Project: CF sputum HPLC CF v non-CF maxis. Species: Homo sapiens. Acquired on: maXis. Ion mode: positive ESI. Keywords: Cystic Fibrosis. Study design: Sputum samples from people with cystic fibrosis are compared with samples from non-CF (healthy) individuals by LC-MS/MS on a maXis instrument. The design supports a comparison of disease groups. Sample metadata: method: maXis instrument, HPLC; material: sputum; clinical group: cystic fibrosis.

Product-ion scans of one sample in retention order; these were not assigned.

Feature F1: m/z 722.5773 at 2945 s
| m/z | rel. int. |
|---|---|
| 90.978 | 5 |
| 164.006 | 19 |
| 184.073 | 15 |
| 185.075 | 5 |
| 226.952 | 25 |
| 242.931 | 10 |
| 243.938 | 5 |
| 337.272 | 10 |
| 361.278 | 13 |
| 362.930 | 5 |
| 364.270 | 10 |
| 430.913 | 7 |
| 541.464 | 7 |
| 664.463 | 5 |
| 667.451 | 5 |
| 685.438 | 100 |
| 686.432 | 21 |
| 720.571 | 6 |

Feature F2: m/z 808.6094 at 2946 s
| m/z | rel. int. |
|---|---|
| 146.981 | 39 |
| 184.074 | 100 |
| 185.077 | 9 |
| 186.076 | 5 |
| 226.952 | 21 |
| 242.922 | 5 |
| 310.234 | 5 |
| 362.926 | 5 |
| 387.306 | 5 |
| 465.252 | 5 |
| 603.528 | 5 |
| 625.510 | 12 |
| 626.524 | 8 |
| 742.552 | 7 |
| 749.509 | 16 |
| 750.512 | 13 |
| 794.807 | 5 |
| 806.568 | 9 |

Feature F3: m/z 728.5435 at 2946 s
| m/z | rel. int. |
|---|---|
| 146.982 | 52 |
| 158.963 | 6 |
| 164.010 | 7 |
| 184.073 | 36 |
| 337.278 | 11 |
| 363.289 | 5 |
| 364.297 | 4 |
| 523.476 | 9 |
| 545.458 | 26 |
| 546.461 | 7 |
| 669.444 | 16 |
| 670.445 | 14 |
| 671.436 | 5 |
| 685.436 | 100 |
| 686.438 | 47 |
| 687.443 | 11 |
| 688.442 | 6 |
| 724.556 | 6 |

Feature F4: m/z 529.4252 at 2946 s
| m/z | rel. int. |
|---|---|
| 158.964 | 31 |
| 226.952 | 100 |
| 254.244 | 33 |
| 266.147 | 39 |
| 393.294 | 54 |
| 394.297 | 25 |
| 395.187 | 39 |
| 439.653 | 38 |
| 508.612 | 39 |
| 526.422 | 31 |

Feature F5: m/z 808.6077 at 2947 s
| m/z | rel. int. |
|---|---|
| 108.083 | 5 |
| 112.917 | 5 |
| 123.113 | 4 |
| 146.981 | 15 |
| 158.965 | 6 |
| 164.985 | 6 |
| 184.074 | 100 |
| 185.076 | 9 |
| 226.952 | 18 |
| 362.925 | 8 |
| 430.907 | 5 |
| 603.528 | 4 |
| 625.519 | 15 |
| 626.521 | 7 |
| 627.535 | 5 |
| 669.494 | 5 |
| 749.506 | 17 |
| 750.516 | 8 |

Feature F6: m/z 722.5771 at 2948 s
| m/z | rel. int. |
|---|---|
| 164.009 | 8 |
| 184.074 | 16 |
| 203.175 | 6 |
| 226.955 | 10 |
| 242.927 | 6 |
| 311.927 | 5 |
| 337.268 | 6 |
| 353.300 | 5 |
| 361.273 | 11 |
| 362.275 | 5 |
| 362.922 | 9 |
| 363.287 | 7 |
| 462.875 | 5 |
| 664.464 | 7 |
| 681.497 | 6 |
| 683.467 | 6 |
| 685.435 | 100 |
| 686.440 | 14 |

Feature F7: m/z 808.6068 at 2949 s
| m/z | rel. int. |
|---|---|
| 108.913 | 3 |
| 131.937 | 3 |
| 146.982 | 17 |
| 184.073 | 100 |
| 186.077 | 6 |
| 226.951 | 9 |
| 265.962 | 5 |
| 279.229 | 3 |
| 362.933 | 4 |
| 432.913 | 4 |
| 465.231 | 5 |
| 603.527 | 4 |
| 625.514 | 5 |
| 626.521 | 8 |
| 739.534 | 3 |
| 749.511 | 13 |
| 750.507 | 11 |
| 751.527 | 6 |

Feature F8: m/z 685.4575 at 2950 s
| m/z | rel. int. |
|---|---|
| 167.035 | 50 |
| 184.072 | 46 |
| 226.952 | 94 |
| 264.272 | 100 |
| 265.277 | 73 |
| 294.935 | 52 |
| 305.027 | 46 |
| 311.120 | 48 |
| 342.020 | 40 |
| 356.075 | 44 |
| 359.023 | 58 |
| 362.916 | 48 |
| 362.943 | 54 |
| 378.120 | 38 |
| 413.067 | 44 |
| 619.537 | 56 |
| 625.398 | 38 |
| 653.921 | 48 |

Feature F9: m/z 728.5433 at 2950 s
| m/z | rel. int. |
|---|---|
| 146.982 | 57 |
| 164.006 | 8 |
| 184.073 | 60 |
| 185.075 | 7 |
| 226.951 | 10 |
| 337.270 | 13 |
| 363.284 | 8 |
| 523.478 | 11 |
| 545.452 | 19 |
| 546.454 | 10 |
| 669.444 | 32 |
| 670.449 | 14 |
| 685.438 | 100 |
| 686.442 | 39 |
| 687.445 | 15 |
| 688.440 | 9 |
| 724.560 | 8 |
| 725.551 | 11 |

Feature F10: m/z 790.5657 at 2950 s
| m/z | rel. int. |
|---|---|
| 146.980 | 8 |
| 152.818 | 5 |
| 164.009 | 7 |
| 179.982 | 5 |
| 184.074 | 100 |
| 185.078 | 14 |
| 226.954 | 8 |
| 294.939 | 10 |
| 362.923 | 6 |
| 430.917 | 7 |
| 545.448 | 4 |
| 588.549 | 4 |
| 695.459 | 5 |
| 722.553 | 45 |
| 723.554 | 21 |
| 724.562 | 10 |
| 733.521 | 9 |
| 735.521 | 8 |

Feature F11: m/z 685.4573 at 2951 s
| m/z | rel. int. |
|---|---|
| 146.980 | 68 |
| 149.042 | 39 |
| 226.949 | 100 |
| 239.095 | 58 |
| 264.270 | 42 |
| 286.997 | 37 |
| 300.062 | 37 |
| 346.214 | 36 |
| 352.229 | 44 |
| 362.926 | 34 |
| 416.042 | 37 |
| 420.010 | 34 |
| 427.306 | 36 |
| 430.924 | 76 |
| 447.302 | 34 |
| 546.275 | 42 |
| 578.646 | 36 |
| 616.500 | 39 |

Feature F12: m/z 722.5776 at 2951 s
| m/z | rel. int. |
|---|---|
| 158.965 | 5 |
| 164.006 | 8 |
| 184.074 | 23 |
| 205.049 | 5 |
| 226.952 | 16 |
| 242.925 | 7 |
| 267.960 | 5 |
| 279.269 | 8 |
| 337.271 | 7 |
| 361.273 | 5 |
| 362.271 | 8 |
| 362.935 | 4 |
| 364.260 | 4 |
| 664.466 | 14 |
| 665.482 | 9 |
| 681.457 | 5 |
| 685.438 | 100 |
| 686.433 | 20 |

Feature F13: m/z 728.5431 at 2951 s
| m/z | rel. int. |
|---|---|
| 120.967 | 8 |
| 146.982 | 57 |
| 184.073 | 58 |
| 185.073 | 6 |
| 226.951 | 7 |
| 337.273 | 14 |
| 338.281 | 7 |
| 363.289 | 8 |
| 523.480 | 10 |
| 524.477 | 6 |
| 545.453 | 24 |
| 546.460 | 12 |
| 669.444 | 27 |
| 670.455 | 11 |
| 671.456 | 6 |
| 685.434 | 100 |
| 686.436 | 31 |
| 687.445 | 8 |

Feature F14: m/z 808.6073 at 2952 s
| m/z | rel. int. |
|---|---|
| 146.981 | 32 |
| 158.960 | 6 |
| 175.169 | 6 |
| 184.073 | 100 |
| 185.077 | 16 |
| 226.953 | 7 |
| 294.938 | 7 |
| 362.929 | 13 |
| 365.295 | 5 |
| 430.911 | 7 |
| 498.913 | 7 |
| 603.534 | 7 |
| 625.512 | 19 |
| 626.515 | 8 |
| 749.513 | 18 |
| 750.511 | 16 |
| 751.513 | 8 |
| 806.553 | 6 |

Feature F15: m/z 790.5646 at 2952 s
| m/z | rel. int. |
|---|---|
| 125.113 | 4 |
| 146.002 | 4 |
| 146.982 | 13 |
| 164.007 | 5 |
| 184.074 | 100 |
| 185.076 | 17 |
| 226.950 | 12 |
| 242.925 | 4 |
| 378.905 | 4 |
| 430.915 | 8 |
| 439.199 | 4 |
| 722.555 | 27 |
| 723.553 | 22 |
| 724.552 | 11 |
| 733.507 | 5 |
| 734.515 | 7 |
| 747.509 | 5 |
| 787.601 | 5 |

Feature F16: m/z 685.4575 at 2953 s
| m/z | rel. int. |
|---|---|
| 138.060 | 36 |
| 158.969 | 45 |
| 184.074 | 34 |
| 207.030 | 30 |
| 226.949 | 94 |
| 250.168 | 39 |
| 264.274 | 100 |
| 275.277 | 30 |
| 282.278 | 31 |
| 294.957 | 31 |
| 359.034 | 33 |
| 362.923 | 30 |
| 367.297 | 30 |
| 429.083 | 33 |
| 615.504 | 31 |
| 621.600 | 36 |
| 682.562 | 50 |
| 682.650 | 34 |

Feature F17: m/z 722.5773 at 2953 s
| m/z | rel. int. |
|---|---|
| 155.070 | 7 |
| 164.008 | 23 |
| 184.074 | 33 |
| 204.176 | 8 |
| 226.954 | 16 |
| 257.153 | 7 |
| 330.273 | 6 |
| 334.219 | 7 |
| 337.277 | 12 |
| 361.271 | 17 |
| 362.919 | 6 |
| 363.287 | 7 |
| 364.266 | 9 |
| 540.479 | 14 |
| 541.472 | 7 |
| 665.479 | 9 |
| 685.436 | 100 |
| 686.441 | 16 |

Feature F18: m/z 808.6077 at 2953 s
| m/z | rel. int. |
|---|---|
| 146.982 | 15 |
| 152.121 | 5 |
| 158.962 | 5 |
| 184.074 | 100 |
| 185.074 | 12 |
| 226.953 | 14 |
| 265.963 | 5 |
| 362.930 | 5 |
| 430.918 | 6 |
| 524.301 | 6 |
| 538.312 | 5 |
| 603.530 | 5 |
| 625.509 | 12 |
| 626.521 | 6 |
| 722.547 | 5 |
| 749.503 | 9 |
| 750.523 | 8 |
| 806.580 | 5 |

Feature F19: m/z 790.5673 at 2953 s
| m/z | rel. int. |
|---|---|
| 124.081 | 5 |
| 131.084 | 8 |
| 147.981 | 5 |
| 155.181 | 5 |
| 164.010 | 7 |
| 184.073 | 100 |
| 186.078 | 11 |
| 226.954 | 11 |
| 362.923 | 7 |
| 430.917 | 6 |
| 447.901 | 5 |
| 722.554 | 66 |
| 723.559 | 29 |
| 724.560 | 11 |
| 725.550 | 5 |
| 728.508 | 7 |
| 734.501 | 6 |
| 735.512 | 6 |

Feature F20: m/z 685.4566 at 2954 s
| m/z | rel. int. |
|---|---|
| 90.976 | 43 |
| 97.100 | 37 |
| 147.061 | 43 |
| 194.086 | 36 |
| 226.952 | 87 |
| 228.038 | 37 |
| 264.269 | 100 |
| 265.268 | 48 |
| 281.057 | 39 |
| 353.300 | 39 |
| 353.902 | 46 |
| 355.073 | 61 |
| 402.983 | 39 |
| 429.097 | 45 |
| 490.488 | 36 |
| 617.414 | 37 |
| 626.502 | 37 |
| 683.460 | 43 |

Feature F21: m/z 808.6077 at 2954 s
| m/z | rel. int. |
|---|---|
| 125.003 | 4 |
| 146.981 | 12 |
| 158.966 | 5 |
| 184.073 | 100 |
| 185.075 | 12 |
| 226.950 | 5 |
| 362.923 | 5 |
| 401.938 | 7 |
| 430.909 | 4 |
| 488.957 | 3 |
| 508.384 | 3 |
| 625.516 | 10 |
| 626.520 | 5 |
| 724.485 | 3 |
| 749.510 | 13 |
| 750.517 | 3 |
| 751.502 | 4 |
| 773.513 | 5 |

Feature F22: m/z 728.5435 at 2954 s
| m/z | rel. int. |
|---|---|
| 146.981 | 70 |
| 184.073 | 73 |
| 289.248 | 8 |
| 337.271 | 24 |
| 362.276 | 8 |
| 362.922 | 8 |
| 363.295 | 11 |
| 364.290 | 10 |
| 523.469 | 17 |
| 545.452 | 51 |
| 546.456 | 19 |
| 669.445 | 31 |
| 670.449 | 18 |
| 682.478 | 8 |
| 685.434 | 100 |
| 686.440 | 62 |
| 687.440 | 24 |
| 724.556 | 12 |

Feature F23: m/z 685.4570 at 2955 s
| m/z | rel. int. |
|---|---|
| 158.963 | 47 |
| 174.940 | 24 |
| 184.067 | 24 |
| 226.952 | 100 |
| 264.268 | 28 |
| 265.266 | 39 |
| 282.277 | 25 |
| 283.110 | 28 |
| 329.251 | 27 |
| 355.077 | 52 |
| 356.090 | 25 |
| 362.935 | 34 |
| 429.124 | 29 |
| 465.224 | 56 |
| 524.476 | 25 |
| 619.555 | 24 |
| 681.632 | 25 |
| 683.546 | 35 |

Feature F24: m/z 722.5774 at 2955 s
| m/z | rel. int. |
|---|---|
| 110.033 | 10 |
| 131.089 | 9 |
| 136.124 | 9 |
| 164.009 | 14 |
| 184.073 | 62 |
| 226.953 | 20 |
| 242.923 | 11 |
| 330.880 | 9 |
| 337.280 | 17 |
| 361.274 | 13 |
| 362.931 | 14 |
| 363.293 | 17 |
| 397.275 | 10 |
| 540.473 | 13 |
| 665.473 | 10 |
| 685.435 | 100 |
| 686.431 | 40 |
| 686.617 | 9 |

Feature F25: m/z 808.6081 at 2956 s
| m/z | rel. int. |
|---|---|
| 146.982 | 15 |
| 147.008 | 3 |
| 164.996 | 6 |
| 184.074 | 100 |
| 185.078 | 4 |
| 186.082 | 5 |
| 226.950 | 10 |
| 362.930 | 4 |
| 430.924 | 3 |
| 489.084 | 4 |
| 524.305 | 4 |
| 603.517 | 5 |
| 604.530 | 4 |
| 625.515 | 15 |
| 626.518 | 7 |
| 749.504 | 16 |
| 750.507 | 5 |
| 751.519 | 7 |

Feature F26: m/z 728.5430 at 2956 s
| m/z | rel. int. |
|---|---|
| 146.983 | 96 |
| 158.965 | 10 |
| 184.074 | 81 |
| 289.254 | 8 |
| 337.270 | 21 |
| 362.925 | 9 |
| 363.285 | 26 |
| 523.471 | 32 |
| 524.471 | 8 |
| 545.452 | 44 |
| 546.452 | 26 |
| 547.461 | 15 |
| 669.447 | 51 |
| 670.448 | 29 |
| 685.436 | 100 |
| 686.438 | 44 |
| 687.444 | 15 |
| 725.559 | 10 |

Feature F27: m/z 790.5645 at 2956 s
| m/z | rel. int. |
|---|---|
| 104.108 | 5 |
| 130.076 | 5 |
| 158.970 | 4 |
| 164.005 | 11 |
| 184.074 | 100 |
| 185.081 | 13 |
| 216.914 | 5 |
| 226.951 | 10 |
| 294.935 | 6 |
| 341.304 | 5 |
| 362.924 | 11 |
| 671.440 | 5 |
| 722.551 | 75 |
| 723.553 | 45 |
| 724.572 | 10 |
| 733.524 | 7 |
| 735.530 | 7 |
| 787.627 | 7 |

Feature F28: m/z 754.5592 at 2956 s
| m/z | rel. int. |
|---|---|
| 146.982 | 100 |
| 164.007 | 21 |
| 184.075 | 22 |
| 362.923 | 10 |
| 363.278 | 19 |
| 364.258 | 12 |
| 430.916 | 12 |
| 465.222 | 11 |
| 549.483 | 19 |
| 550.487 | 10 |
| 571.468 | 37 |
| 573.488 | 13 |
| 685.445 | 17 |
| 687.447 | 12 |
| 695.461 | 31 |
| 696.461 | 13 |
| 697.470 | 14 |
| 711.380 | 14 |

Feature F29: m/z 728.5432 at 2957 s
| m/z | rel. int. |
|---|---|
| 146.982 | 100 |
| 147.989 | 9 |
| 164.010 | 8 |
| 164.989 | 7 |
| 184.073 | 82 |
| 226.954 | 11 |
| 337.272 | 16 |
| 363.290 | 6 |
| 413.218 | 7 |
| 523.473 | 24 |
| 545.453 | 33 |
| 546.460 | 13 |
| 669.450 | 50 |
| 670.449 | 16 |
| 685.435 | 87 |
| 686.439 | 38 |
| 687.438 | 16 |
| 724.563 | 8 |

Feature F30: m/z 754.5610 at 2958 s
| m/z | rel. int. |
|---|---|
| 146.982 | 100 |
| 184.074 | 43 |
| 226.953 | 28 |
| 337.275 | 14 |
| 361.273 | 15 |
| 362.931 | 16 |
| 389.306 | 28 |
| 390.307 | 11 |
| 430.920 | 10 |
| 465.217 | 12 |
| 498.276 | 10 |
| 549.487 | 17 |
| 550.491 | 16 |
| 571.463 | 21 |
| 572.470 | 22 |
| 695.468 | 42 |
| 696.464 | 41 |
| 697.486 | 10 |

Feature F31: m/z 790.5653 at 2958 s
| m/z | rel. int. |
|---|---|
| 146.984 | 6 |
| 164.010 | 6 |
| 184.074 | 100 |
| 185.074 | 18 |
| 186.076 | 6 |
| 186.123 | 4 |
| 226.955 | 15 |
| 362.930 | 7 |
| 420.869 | 5 |
| 430.910 | 5 |
| 447.903 | 4 |
| 664.000 | 4 |
| 722.556 | 58 |
| 723.557 | 22 |
| 724.558 | 13 |
| 733.508 | 7 |
| 754.548 | 4 |
| 787.602 | 4 |

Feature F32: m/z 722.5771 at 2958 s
| m/z | rel. int. |
|---|---|
| 148.983 | 9 |
| 164.011 | 25 |
| 184.076 | 56 |
| 187.171 | 10 |
| 226.951 | 31 |
| 337.270 | 17 |
| 339.285 | 17 |
| 361.274 | 21 |
| 362.923 | 13 |
| 364.263 | 14 |
| 465.211 | 10 |
| 498.263 | 11 |
| 540.483 | 12 |
| 664.472 | 21 |
| 685.434 | 100 |
| 686.392 | 12 |
| 686.447 | 19 |
| 719.052 | 9 |

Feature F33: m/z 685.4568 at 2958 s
| m/z | rel. int. |
|---|---|
| 106.949 | 50 |
| 121.098 | 40 |
| 146.980 | 79 |
| 147.116 | 42 |
| 158.969 | 40 |
| 184.077 | 98 |
| 226.950 | 96 |
| 239.091 | 98 |
| 264.264 | 100 |
| 341.770 | 56 |
| 342.016 | 40 |
| 359.020 | 60 |
| 429.087 | 67 |
| 498.906 | 56 |
| 543.467 | 42 |
| 615.168 | 52 |
| 620.549 | 42 |
| 682.545 | 48 |

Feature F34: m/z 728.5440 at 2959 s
| m/z | rel. int. |
|---|---|
| 146.982 | 100 |
| 164.992 | 13 |
| 184.073 | 67 |
| 226.951 | 10 |
| 337.272 | 31 |
| 339.293 | 14 |
| 362.275 | 9 |
| 363.286 | 15 |
| 523.467 | 19 |
| 545.452 | 38 |
| 546.458 | 16 |
| 665.585 | 9 |
| 669.444 | 36 |
| 670.451 | 14 |
| 685.434 | 79 |
| 686.437 | 52 |
| 687.442 | 12 |
| 725.562 | 12 |

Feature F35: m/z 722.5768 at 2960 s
| m/z | rel. int. |
|---|---|
| 110.110 | 10 |
| 133.104 | 10 |
| 146.980 | 11 |
| 152.042 | 10 |
| 164.005 | 24 |
| 171.153 | 14 |
| 184.074 | 61 |
| 226.952 | 15 |
| 242.921 | 12 |
| 279.276 | 12 |
| 294.939 | 12 |
| 361.275 | 40 |
| 362.280 | 11 |
| 362.926 | 15 |
| 470.209 | 10 |
| 664.456 | 18 |
| 685.435 | 100 |
| 686.449 | 36 |

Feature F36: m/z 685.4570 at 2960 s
| m/z | rel. int. |
|---|---|
| 184.077 | 22 |
| 223.068 | 24 |
| 225.044 | 41 |
| 226.951 | 100 |
| 264.272 | 29 |
| 294.932 | 23 |
| 298.913 | 22 |
| 329.239 | 20 |
| 360.224 | 24 |
| 362.939 | 38 |
| 417.373 | 23 |
| 431.115 | 26 |
| 465.204 | 23 |
| 601.182 | 19 |
| 611.426 | 23 |
| 619.521 | 40 |
| 620.519 | 19 |
| 682.542 | 23 |

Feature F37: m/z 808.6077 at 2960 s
| m/z | rel. int. |
|---|---|
| 124.998 | 4 |
| 146.982 | 27 |
| 158.964 | 5 |
| 184.048 | 3 |
| 184.073 | 100 |
| 226.949 | 11 |
| 294.941 | 4 |
| 341.300 | 5 |
| 361.267 | 3 |
| 362.273 | 3 |
| 465.220 | 4 |
| 625.522 | 12 |
| 626.520 | 7 |
| 749.505 | 15 |
| 750.508 | 6 |
| 751.519 | 6 |

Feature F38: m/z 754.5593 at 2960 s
| m/z | rel. int. |
|---|---|
| 146.981 | 100 |
| 147.985 | 10 |
| 184.073 | 22 |
| 226.949 | 24 |
| 389.301 | 40 |
| 390.283 | 14 |
| 390.308 | 11 |
| 465.223 | 13 |
| 500.311 | 11 |
| 549.490 | 10 |
| 571.464 | 28 |
| 572.477 | 15 |
| 573.488 | 13 |
| 685.424 | 14 |
| 695.460 | 37 |
| 696.374 | 9 |
| 696.461 | 18 |
| 697.468 | 11 |

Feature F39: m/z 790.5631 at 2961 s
| m/z | rel. int. |
|---|---|
| 146.980 | 9 |
| 158.963 | 7 |
| 164.009 | 9 |
| 166.914 | 5 |
| 184.073 | 100 |
| 185.078 | 24 |
| 226.951 | 28 |
| 228.959 | 5 |
| 294.936 | 7 |
| 313.330 | 5 |
| 430.915 | 8 |
| 649.517 | 6 |
| 722.552 | 48 |
| 723.564 | 26 |
| 724.555 | 5 |
| 725.587 | 5 |
| 733.512 | 16 |
| 786.600 | 7 |

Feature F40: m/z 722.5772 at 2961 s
| m/z | rel. int. |
|---|---|
| 76.896 | 9 |
| 120.965 | 11 |
| 124.997 | 9 |
| 165.021 | 9 |
| 184.073 | 59 |
| 203.177 | 14 |
| 226.949 | 15 |
| 226.984 | 10 |
| 242.926 | 8 |
| 284.291 | 8 |
| 337.274 | 12 |
| 361.273 | 19 |
| 363.294 | 16 |
| 665.478 | 14 |
| 681.506 | 10 |
| 685.435 | 100 |
| 686.434 | 15 |
| 686.498 | 9 |

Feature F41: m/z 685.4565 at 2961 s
| m/z | rel. int. |
|---|---|
| 184.071 | 59 |
| 210.108 | 51 |
| 226.954 | 100 |
| 239.101 | 68 |
| 264.267 | 57 |
| 265.267 | 78 |
| 294.936 | 65 |
| 325.287 | 59 |
| 329.150 | 51 |
| 340.301 | 57 |
| 341.024 | 57 |
| 360.033 | 54 |
| 373.087 | 57 |
| 429.092 | 73 |
| 438.282 | 65 |
| 545.448 | 54 |
| 665.440 | 62 |
| 682.609 | 54 |

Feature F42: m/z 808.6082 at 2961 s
| m/z | rel. int. |
|---|---|
| 146.982 | 13 |
| 184.073 | 100 |
| 184.856 | 4 |
| 185.079 | 5 |
| 226.951 | 9 |
| 305.156 | 3 |
| 336.928 | 3 |
| 363.919 | 3 |
| 401.940 | 3 |
| 465.219 | 10 |
| 466.216 | 4 |
| 603.533 | 4 |
| 625.516 | 10 |
| 626.510 | 5 |
| 740.561 | 3 |
| 749.510 | 13 |
| 750.509 | 11 |

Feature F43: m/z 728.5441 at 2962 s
| m/z | rel. int. |
|---|---|
| 125.001 | 9 |
| 146.982 | 82 |
| 164.007 | 8 |
| 164.991 | 8 |
| 184.073 | 100 |
| 337.274 | 11 |
| 363.289 | 10 |
| 523.468 | 25 |
| 524.482 | 12 |
| 545.451 | 34 |
| 546.462 | 19 |
| 669.447 | 42 |
| 670.460 | 19 |
| 685.437 | 58 |
| 686.439 | 23 |
| 687.435 | 16 |
| 724.557 | 7 |
| 725.567 | 9 |

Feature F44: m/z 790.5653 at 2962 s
| m/z | rel. int. |
|---|---|
| 115.084 | 5 |
| 133.086 | 5 |
| 164.008 | 10 |
| 184.073 | 100 |
| 185.075 | 22 |
| 186.073 | 5 |
| 226.952 | 7 |
| 243.949 | 6 |
| 294.940 | 5 |
| 319.287 | 6 |
| 397.224 | 6 |
| 430.926 | 5 |
| 465.214 | 6 |
| 609.544 | 6 |
| 722.556 | 63 |
| 723.559 | 51 |
| 724.558 | 8 |
| 733.516 | 8 |

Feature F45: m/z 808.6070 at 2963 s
| m/z | rel. int. |
|---|---|
| 146.983 | 19 |
| 147.982 | 4 |
| 174.167 | 4 |
| 184.074 | 100 |
| 185.075 | 11 |
| 186.055 | 4 |
| 226.951 | 8 |
| 397.231 | 4 |
| 465.221 | 10 |
| 466.215 | 4 |
| 604.564 | 5 |
| 625.519 | 9 |
| 666.574 | 4 |
| 742.579 | 5 |
| 749.512 | 21 |
| 749.675 | 4 |
| 750.516 | 6 |
| 753.492 | 4 |

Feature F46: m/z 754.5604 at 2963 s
| m/z | rel. int. |
|---|---|
| 146.981 | 100 |
| 184.074 | 30 |
| 226.953 | 10 |
| 307.299 | 15 |
| 362.935 | 21 |
| 389.307 | 24 |
| 390.309 | 20 |
| 430.915 | 10 |
| 466.221 | 11 |
| 549.478 | 20 |
| 550.495 | 13 |
| 571.470 | 42 |
| 572.475 | 12 |
| 573.487 | 10 |
| 694.511 | 12 |
| 695.460 | 22 |
| 696.457 | 13 |
| 697.482 | 25 |

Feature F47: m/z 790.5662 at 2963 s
| m/z | rel. int. |
|---|---|
| 146.982 | 6 |
| 184.073 | 100 |
| 184.969 | 5 |
| 185.075 | 11 |
| 226.950 | 10 |
| 351.229 | 5 |
| 362.930 | 6 |
| 363.934 | 5 |
| 430.912 | 5 |
| 465.231 | 7 |
| 508.132 | 5 |
| 624.612 | 5 |
| 722.555 | 62 |
| 723.557 | 39 |
| 724.554 | 8 |
| 724.676 | 5 |
| 733.514 | 10 |
| 787.507 | 5 |

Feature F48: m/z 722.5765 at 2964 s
| m/z | rel. int. |
|---|---|
| 158.964 | 14 |
| 164.007 | 24 |
| 184.074 | 41 |
| 226.952 | 26 |
| 361.278 | 37 |
| 362.281 | 13 |
| 362.922 | 14 |
| 363.288 | 18 |
| 364.272 | 21 |
| 388.939 | 14 |
| 521.234 | 13 |
| 542.506 | 13 |
| 585.475 | 14 |
| 664.460 | 17 |
| 666.477 | 17 |
| 685.434 | 100 |
| 686.442 | 28 |
| 719.318 | 18 |

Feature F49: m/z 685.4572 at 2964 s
| m/z | rel. int. |
|---|---|
| 158.966 | 32 |
| 226.952 | 100 |
| 239.230 | 35 |
| 264.267 | 56 |
| 265.275 | 34 |
| 266.277 | 31 |
| 299.067 | 35 |
| 345.215 | 39 |
| 349.220 | 32 |
| 362.914 | 52 |
| 366.906 | 32 |
| 411.331 | 31 |
| 429.084 | 35 |
| 430.909 | 32 |
| 465.227 | 73 |
| 474.989 | 37 |
| 616.568 | 35 |
| 668.495 | 34 |

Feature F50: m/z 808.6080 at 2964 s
| m/z | rel. int. |
|---|---|
| 146.981 | 29 |
| 184.074 | 100 |
| 185.039 | 3 |
| 185.082 | 5 |
| 186.081 | 6 |
| 226.948 | 12 |
| 227.955 | 5 |
| 361.258 | 4 |
| 430.912 | 5 |
| 465.223 | 12 |
| 466.224 | 4 |
| 604.521 | 4 |
| 625.511 | 14 |
| 626.516 | 8 |
| 749.515 | 17 |
| 750.511 | 11 |
| 751.533 | 9 |
| 752.504 | 4 |

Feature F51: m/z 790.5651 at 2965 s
| m/z | rel. int. |
|---|---|
| 112.016 | 7 |
| 141.844 | 8 |
| 146.981 | 10 |
| 184.073 | 100 |
| 185.073 | 9 |
| 225.022 | 7 |
| 226.946 | 7 |
| 346.224 | 7 |
| 362.929 | 8 |
| 430.923 | 11 |
| 609.507 | 6 |
| 611.512 | 9 |
| 722.554 | 82 |
| 723.558 | 37 |
| 724.568 | 11 |
| 733.511 | 12 |
| 736.473 | 8 |
| 787.586 | 9 |

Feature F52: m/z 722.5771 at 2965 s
| m/z | rel. int. |
|---|---|
| 146.983 | 12 |
| 158.965 | 23 |
| 184.075 | 65 |
| 226.949 | 32 |
| 361.269 | 18 |
| 362.280 | 10 |
| 362.922 | 12 |
| 363.294 | 15 |
| 363.932 | 10 |
| 379.124 | 10 |
| 403.278 | 10 |
| 485.415 | 10 |
| 541.471 | 11 |
| 559.334 | 12 |
| 559.499 | 12 |
| 667.437 | 12 |
| 685.437 | 100 |
| 686.452 | 24 |

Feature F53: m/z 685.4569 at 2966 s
| m/z | rel. int. |
|---|---|
| 97.104 | 40 |
| 107.089 | 34 |
| 115.082 | 33 |
| 158.968 | 60 |
| 226.949 | 45 |
| 239.097 | 33 |
| 264.268 | 100 |
| 266.270 | 36 |
| 329.236 | 57 |
| 359.018 | 33 |
| 398.235 | 38 |
| 422.882 | 36 |
| 429.087 | 43 |
| 479.450 | 36 |
| 515.359 | 40 |
| 576.280 | 40 |
| 615.500 | 47 |
| 649.545 | 36 |

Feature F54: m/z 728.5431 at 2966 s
| m/z | rel. int. |
|---|---|
| 127.147 | 8 |
| 146.981 | 100 |
| 158.966 | 9 |
| 184.074 | 54 |
| 226.951 | 9 |
| 337.273 | 11 |
| 363.292 | 12 |
| 465.224 | 7 |
| 523.470 | 18 |
| 545.452 | 47 |
| 546.457 | 11 |
| 547.466 | 8 |
| 587.540 | 7 |
| 669.451 | 37 |
| 670.449 | 17 |
| 685.434 | 59 |
| 686.442 | 27 |
| 687.442 | 9 |

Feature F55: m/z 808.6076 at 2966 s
| m/z | rel. int. |
|---|---|
| 146.981 | 37 |
| 184.073 | 100 |
| 185.076 | 11 |
| 226.951 | 7 |
| 329.236 | 5 |
| 360.209 | 4 |
| 362.924 | 4 |
| 397.938 | 3 |
| 430.919 | 3 |
| 465.220 | 5 |
| 466.228 | 4 |
| 506.368 | 4 |
| 603.522 | 5 |
| 604.549 | 4 |
| 625.515 | 17 |
| 626.511 | 10 |
| 749.510 | 19 |
| 750.503 | 14 |

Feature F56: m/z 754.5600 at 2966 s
| m/z | rel. int. |
|---|---|
| 146.981 | 100 |
| 184.073 | 39 |
| 226.951 | 16 |
| 339.290 | 10 |
| 361.277 | 14 |
| 363.286 | 13 |
| 389.306 | 21 |
| 390.275 | 10 |
| 390.307 | 12 |
| 440.223 | 11 |
| 465.211 | 11 |
| 549.489 | 17 |
| 571.468 | 30 |
| 572.472 | 12 |
| 573.495 | 10 |
| 695.466 | 35 |
| 696.459 | 16 |
| 697.468 | 16 |

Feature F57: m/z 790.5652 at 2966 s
| m/z | rel. int. |
|---|---|
| 146.981 | 11 |
| 164.013 | 15 |
| 175.032 | 5 |
| 184.073 | 100 |
| 185.075 | 12 |
| 234.059 | 6 |
| 361.282 | 5 |
| 362.928 | 8 |
| 566.911 | 6 |
| 589.559 | 7 |
| 600.580 | 5 |
| 722.549 | 56 |
| 723.555 | 35 |
| 724.566 | 13 |
| 734.510 | 11 |
| 744.547 | 10 |
| 745.527 | 7 |
| 754.548 | 7 |

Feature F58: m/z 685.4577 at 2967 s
| m/z | rel. int. |
|---|---|
| 145.997 | 34 |
| 158.967 | 92 |
| 225.040 | 36 |
| 226.950 | 100 |
| 235.167 | 31 |
| 264.266 | 55 |
| 265.282 | 31 |
| 282.267 | 31 |
| 294.942 | 33 |
| 295.937 | 34 |
| 321.248 | 34 |
| 359.027 | 66 |
| 372.178 | 44 |
| 398.224 | 36 |
| 458.378 | 34 |
| 465.221 | 34 |
| 481.211 | 31 |
| 482.389 | 31 |

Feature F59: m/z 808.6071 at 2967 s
| m/z | rel. int. |
|---|---|
| 146.983 | 25 |
| 184.074 | 100 |
| 185.075 | 13 |
| 226.951 | 14 |
| 287.242 | 4 |
| 362.924 | 6 |
| 393.284 | 4 |
| 447.344 | 5 |
| 465.218 | 7 |
| 469.914 | 4 |
| 603.550 | 9 |
| 625.517 | 13 |
| 626.519 | 11 |
| 748.818 | 5 |
| 749.515 | 16 |
| 750.512 | 19 |
| 755.548 | 5 |
| 806.577 | 6 |

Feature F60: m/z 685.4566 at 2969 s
| m/z | rel. int. |
|---|---|
| 93.070 | 43 |
| 222.083 | 45 |
| 226.952 | 100 |
| 243.059 | 40 |
| 247.061 | 43 |
| 264.271 | 85 |
| 265.250 | 45 |
| 265.292 | 45 |
| 302.215 | 40 |
| 337.104 | 40 |
| 341.021 | 43 |
| 356.069 | 45 |
| 359.026 | 57 |
| 360.031 | 53 |
| 362.932 | 43 |
| 625.403 | 43 |
| 669.159 | 47 |
| 682.478 | 45 |

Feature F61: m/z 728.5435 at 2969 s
| m/z | rel. int. |
|---|---|
| 146.982 | 100 |
| 184.073 | 84 |
| 335.253 | 9 |
| 337.273 | 15 |
| 338.276 | 6 |
| 363.290 | 8 |
| 390.279 | 7 |
| 523.475 | 24 |
| 524.476 | 8 |
| 545.459 | 35 |
| 546.461 | 12 |
| 547.474 | 6 |
| 669.449 | 40 |
| 670.447 | 23 |
| 685.433 | 42 |
| 686.438 | 22 |
| 724.559 | 7 |
| 725.551 | 6 |

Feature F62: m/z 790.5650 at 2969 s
| m/z | rel. int. |
|---|---|
| 146.981 | 12 |
| 158.966 | 5 |
| 164.008 | 7 |
| 178.880 | 5 |
| 184.073 | 100 |
| 185.073 | 8 |
| 186.076 | 8 |
| 226.947 | 6 |
| 387.283 | 5 |
| 465.219 | 7 |
| 722.554 | 62 |
| 723.561 | 29 |
| 724.550 | 6 |
| 733.516 | 13 |
| 734.512 | 8 |
| 735.536 | 6 |
| 744.524 | 6 |
| 787.611 | 6 |

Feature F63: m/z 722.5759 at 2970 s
| m/z | rel. int. |
|---|---|
| 135.114 | 18 |
| 164.005 | 49 |
| 184.073 | 71 |
| 185.079 | 29 |
| 226.949 | 74 |
| 337.273 | 27 |
| 339.301 | 19 |
| 361.270 | 26 |
| 364.279 | 19 |
| 465.219 | 24 |
| 540.471 | 24 |
| 647.417 | 21 |
| 664.471 | 18 |
| 665.445 | 18 |
| 665.507 | 18 |
| 685.429 | 100 |
| 686.434 | 38 |
| 719.484 | 21 |

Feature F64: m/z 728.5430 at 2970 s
| m/z | rel. int. |
|---|---|
| 146.982 | 100 |
| 164.008 | 11 |
| 164.991 | 10 |
| 184.074 | 72 |
| 337.271 | 14 |
| 339.288 | 8 |
| 363.288 | 10 |
| 523.475 | 12 |
| 524.471 | 8 |
| 545.453 | 49 |
| 546.452 | 14 |
| 669.449 | 61 |
| 670.456 | 15 |
| 671.453 | 8 |
| 685.433 | 44 |
| 686.435 | 18 |
| 687.442 | 17 |
| 725.558 | 9 |

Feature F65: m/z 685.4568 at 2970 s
| m/z | rel. int. |
|---|---|
| 104.108 | 30 |
| 106.951 | 25 |
| 226.952 | 100 |
| 264.269 | 36 |
| 265.273 | 52 |
| 281.043 | 27 |
| 281.937 | 29 |
| 300.072 | 29 |
| 300.203 | 27 |
| 329.235 | 29 |
| 346.224 | 31 |
| 359.033 | 29 |
| 360.028 | 32 |
| 362.946 | 31 |
| 430.086 | 52 |
| 465.212 | 40 |
| 497.318 | 36 |
| 502.501 | 36 |

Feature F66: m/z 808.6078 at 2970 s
| m/z | rel. int. |
|---|---|
| 125.005 | 3 |
| 146.983 | 22 |
| 153.049 | 3 |
| 184.074 | 100 |
| 185.077 | 13 |
| 186.072 | 3 |
| 226.951 | 15 |
| 307.310 | 3 |
| 362.926 | 3 |
| 401.936 | 4 |
| 465.223 | 6 |
| 603.535 | 8 |
| 625.516 | 10 |
| 626.525 | 6 |
| 749.505 | 18 |
| 750.510 | 10 |
| 751.514 | 8 |
| 753.520 | 3 |

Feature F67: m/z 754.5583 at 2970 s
| m/z | rel. int. |
|---|---|
| 146.981 | 100 |
| 158.965 | 13 |
| 184.074 | 39 |
| 203.170 | 10 |
| 226.952 | 11 |
| 361.274 | 15 |
| 363.282 | 12 |
| 389.310 | 12 |
| 390.320 | 19 |
| 549.490 | 13 |
| 550.488 | 9 |
| 551.497 | 9 |
| 571.471 | 36 |
| 572.474 | 20 |
| 573.485 | 10 |
| 695.463 | 66 |
| 696.465 | 22 |
| 697.482 | 15 |

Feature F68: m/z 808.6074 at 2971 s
| m/z | rel. int. |
|---|---|
| 98.984 | 5 |
| 124.999 | 6 |
| 146.982 | 25 |
| 158.963 | 6 |
| 184.073 | 100 |
| 185.073 | 6 |
| 226.950 | 17 |
| 265.963 | 4 |
| 329.239 | 5 |
| 465.219 | 12 |
| 603.537 | 6 |
| 625.516 | 24 |
| 626.517 | 12 |
| 675.506 | 5 |
| 749.506 | 29 |
| 750.511 | 11 |
| 751.526 | 4 |
| 754.538 | 4 |

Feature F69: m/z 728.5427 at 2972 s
| m/z | rel. int. |
|---|---|
| 135.114 | 6 |
| 146.982 | 100 |
| 147.983 | 6 |
| 164.008 | 6 |
| 184.074 | 52 |
| 337.272 | 6 |
| 338.278 | 6 |
| 364.268 | 6 |
| 523.476 | 17 |
| 524.472 | 7 |
| 545.451 | 35 |
| 546.459 | 8 |
| 669.447 | 40 |
| 670.450 | 18 |
| 671.479 | 6 |
| 685.436 | 42 |
| 686.438 | 19 |
| 687.439 | 6 |

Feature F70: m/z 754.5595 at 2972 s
| m/z | rel. int. |
|---|---|
| 146.982 | 100 |
| 164.007 | 10 |
| 164.993 | 10 |
| 184.072 | 19 |
| 226.949 | 10 |
| 330.249 | 7 |
| 337.279 | 8 |
| 364.260 | 9 |
| 389.303 | 14 |
| 465.225 | 10 |
| 549.485 | 17 |
| 551.505 | 8 |
| 571.471 | 48 |
| 572.476 | 14 |
| 573.487 | 7 |
| 695.460 | 48 |
| 696.457 | 21 |
| 712.387 | 9 |

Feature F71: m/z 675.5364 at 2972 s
| m/z | rel. int. |
|---|---|
| 173.133 | 27 |
| 184.075 | 100 |
| 226.956 | 18 |
| 265.959 | 21 |
| 270.975 | 27 |
| 321.245 | 26 |
| 329.246 | 19 |
| 337.093 | 26 |
| 377.277 | 26 |
| 449.323 | 25 |
| 465.201 | 34 |
| 612.730 | 29 |
| 673.535 | 18 |

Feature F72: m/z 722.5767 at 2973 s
| m/z | rel. int. |
|---|---|
| 91.052 | 12 |
| 103.904 | 13 |
| 107.088 | 12 |
| 146.981 | 41 |
| 149.098 | 12 |
| 164.007 | 24 |
| 184.073 | 77 |
| 226.951 | 16 |
| 361.276 | 19 |
| 364.255 | 14 |
| 542.489 | 13 |
| 579.531 | 15 |
| 651.531 | 13 |
| 664.475 | 13 |
| 669.432 | 18 |
| 679.484 | 19 |
| 685.435 | 100 |
| 686.439 | 15 |

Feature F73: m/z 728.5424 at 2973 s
| m/z | rel. int. |
|---|---|
| 123.117 | 6 |
| 146.982 | 100 |
| 164.009 | 6 |
| 182.023 | 6 |
| 184.074 | 76 |
| 337.279 | 9 |
| 361.274 | 7 |
| 363.288 | 10 |
| 523.475 | 17 |
| 524.478 | 8 |
| 545.457 | 27 |
| 546.455 | 17 |
| 669.451 | 33 |
| 670.450 | 23 |
| 685.436 | 29 |
| 686.438 | 20 |
| 687.448 | 6 |
| 724.567 | 10 |

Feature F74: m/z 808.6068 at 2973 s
| m/z | rel. int. |
|---|---|
| 146.982 | 40 |
| 184.073 | 100 |
| 185.079 | 11 |
| 226.951 | 10 |
| 329.243 | 6 |
| 363.295 | 4 |
| 465.211 | 15 |
| 466.229 | 6 |
| 467.227 | 5 |
| 524.311 | 5 |
| 603.538 | 10 |
| 604.546 | 5 |
| 625.511 | 32 |
| 626.516 | 17 |
| 738.532 | 6 |
| 749.517 | 20 |
| 750.526 | 14 |
| 751.526 | 9 |
